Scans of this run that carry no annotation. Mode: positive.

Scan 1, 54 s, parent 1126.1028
**low, <10%** 923.0143; 543.9565; 299.0977; 291.9287; 249.0884; 219.9518
**mid, 10-30%** 206.0942
**high, >30%** 922.0114; 205.0960; 188.0697

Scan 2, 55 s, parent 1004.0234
**low, <10%** 985.1536; 969.3556; 923.0239; 921.9797; 825.3141; 657.7798; 477.0280
**mid, 10-30%** 944.9964; 505.9240
**high, >30%** 943.9946

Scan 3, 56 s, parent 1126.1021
**low, <10%** 965.0063; 924.0076; 923.0015; 921.9105; 563.0204; 363.8904; 363.7835
**high, >30%** 922.0135; 205.0975; 188.0688

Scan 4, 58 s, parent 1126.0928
**low, <10%** 922.9889; 921.9138; 284.1018; 282.9132; 203.9677
**mid, 10-30%** 189.0724; 188.0345
**high, >30%** 922.0067; 205.0960; 188.0700

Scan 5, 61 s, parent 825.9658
**low, <10%** 443.0176; 357.9060; 232.9251; 188.0642
**mid, 10-30%** 693.9414; 337.9032; 245.8914; 243.8967
**high, >30%** 825.9633; 622.0346

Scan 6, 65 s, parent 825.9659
**low, <10%** 693.9400; 469.9253; 331.9073; 266.8923; 261.9023; 205.0703
**mid, 10-30%** 622.0199; 581.9304; 247.8862
**high, >30%** 825.9662

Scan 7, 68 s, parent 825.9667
**low, <10%** 693.9595; 583.9389; 581.9213; 579.9427; 379.1145; 358.8844; 245.8920
**mid, 10-30%** 205.0966
**high, >30%** 825.9641; 622.0187

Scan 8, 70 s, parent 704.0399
**low, <10%** 645.3447; 644.9917
**mid, 10-30%** 653.9904; 645.0284; 602.0259; 552.9913; 476.1219; 327.0507
**high, >30%** 644.0134

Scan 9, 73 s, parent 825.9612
**mid, 10-30%** 693.9451; 623.0212; 581.9257; 357.9519; 265.9015; 263.9037; 209.0791; 188.0661
**high, >30%** 825.9650; 622.0203

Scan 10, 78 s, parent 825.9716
**mid, 10-30%** 693.9410; 558.0173; 539.9870; 537.8251; 336.9205; 245.8916; 188.0730
**high, >30%** 825.9753; 622.0295; 205.1002

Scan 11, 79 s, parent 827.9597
**low, <10%** 339.8966; 231.9091
**mid, 10-30%** 581.9464; 469.9157; 245.8861; 205.1002; 188.0696
**high, >30%** 827.9613; 825.9595; 622.0267

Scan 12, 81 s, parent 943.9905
**low, <10%** 902.4293; 704.1223; 640.9990; 636.0347; 533.0790; 509.8251; 316.9506; 303.8863
**mid, 10-30%** 789.9833
**high, >30%** 943.9921

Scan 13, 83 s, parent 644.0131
**low, <10%** 642.2590; 619.1263; 601.0707; 579.1158; 482.9016; 433.1483; 242.1376
**high, >30%** 644.0109

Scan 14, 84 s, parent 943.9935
**low, <10%** 872.0452; 770.0330; 437.0303; 337.1949; 333.1617; 283.0322; 247.0007; 229.0428; 228.0781
**high, >30%** 943.9878

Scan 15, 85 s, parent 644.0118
**low, <10%** 624.0129; 582.9453; 475.1424; 414.2794; 348.9840; 311.0168; 299.8521; 227.0728
**mid, 10-30%** 336.1095
**high, >30%** 644.0065

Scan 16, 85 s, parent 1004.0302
**low, <10%** 945.9742; 945.6941; 943.8221; 943.7687; 847.9141; 844.9712; 633.8859
**mid, 10-30%** 277.2171
**high, >30%** 945.0177; 943.9960

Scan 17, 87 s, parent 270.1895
**mid, 10-30%** 235.2112; 211.1449; 183.1520; 116.0714
**high, >30%** 270.1879

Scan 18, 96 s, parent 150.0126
**low, <10%** 148.1277; 95.8997; 90.9778
**mid, 10-30%** 146.0325; 133.0082; 132.0019; 128.0181; 116.9750; 84.9584
**high, >30%** 150.0128

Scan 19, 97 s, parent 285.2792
**mid, 10-30%** 267.2537; 266.2543; 248.2399; 225.1328; 223.0577; 139.1517; 85.1001; 85.0619
**high, >30%** 285.2818; 155.0783

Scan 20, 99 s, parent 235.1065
**mid, 10-30%** 229.0233; 219.1188; 207.1116; 172.9391
**high, >30%** 235.1057; 162.0849

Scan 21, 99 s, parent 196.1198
**mid, 10-30%** 196.1222; 174.9645; 172.9477; 132.0511; 116.0673; 82.0247
**high, >30%** 120.0809; 98.0583

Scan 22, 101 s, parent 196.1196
**high, >30%** 174.9757; 173.9830; 147.1087; 129.9344; 129.0863; 120.0798; 95.0870; 89.0552

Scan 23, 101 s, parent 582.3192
**low, <10%** 319.2000
**mid, 10-30%** 537.3184; 465.2215; 448.2151; 368.1656; 352.1725; 226.1499; 215.1344; 129.0972
**high, >30%** 582.3257

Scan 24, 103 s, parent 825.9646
**low, <10%** 581.9374; 449.9296; 357.8987; 337.9106; 283.1147
**mid, 10-30%** 693.9479; 582.9166; 561.9237; 245.8902
**high, >30%** 825.9704

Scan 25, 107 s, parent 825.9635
**low, <10%** 582.9301; 581.9271; 470.9081; 357.9079; 338.8979; 275.0264; 263.8882; 258.9414
**mid, 10-30%** 693.9275
**high, >30%** 825.9634

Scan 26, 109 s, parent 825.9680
**low, <10%** 822.0374; 694.9562; 693.9264; 471.8906; 449.9043; 355.9038; 263.9101; 247.8871; 245.8944
**high, >30%** 825.9661

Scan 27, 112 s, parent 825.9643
**low, <10%** 654.8481; 581.9558; 579.9179; 451.9176; 357.9033; 266.8824; 263.9151; 247.8860
**mid, 10-30%** 693.9528
**high, >30%** 825.9691

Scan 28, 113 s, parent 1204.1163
**low, <10%** 946.0127; 936.2188; 635.2551; 291.0969; 282.8650; 281.0280
**mid, 10-30%** 945.0036; 822.4868
**high, >30%** 943.9938; 283.1026

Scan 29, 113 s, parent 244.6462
**mid, 10-30%** 237.1220; 220.9707; 205.0895; 177.0970; 129.0972; 113.0922
**high, >30%** 217.1317; 198.0256; 169.0864; 85.0821

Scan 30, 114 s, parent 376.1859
**low, <10%** 315.0758; 263.1065; 262.1274; 239.9194; 136.0756; 133.0593
**mid, 10-30%** 279.1392; 116.0696
**high, >30%** 261.1243; 233.1301

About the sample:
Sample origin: Staphylococcus aureus
Instrument: maXis
Extract: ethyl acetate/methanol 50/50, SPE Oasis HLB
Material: bacterial isolate extract
Clinical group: atopic dermatitis
Dataset: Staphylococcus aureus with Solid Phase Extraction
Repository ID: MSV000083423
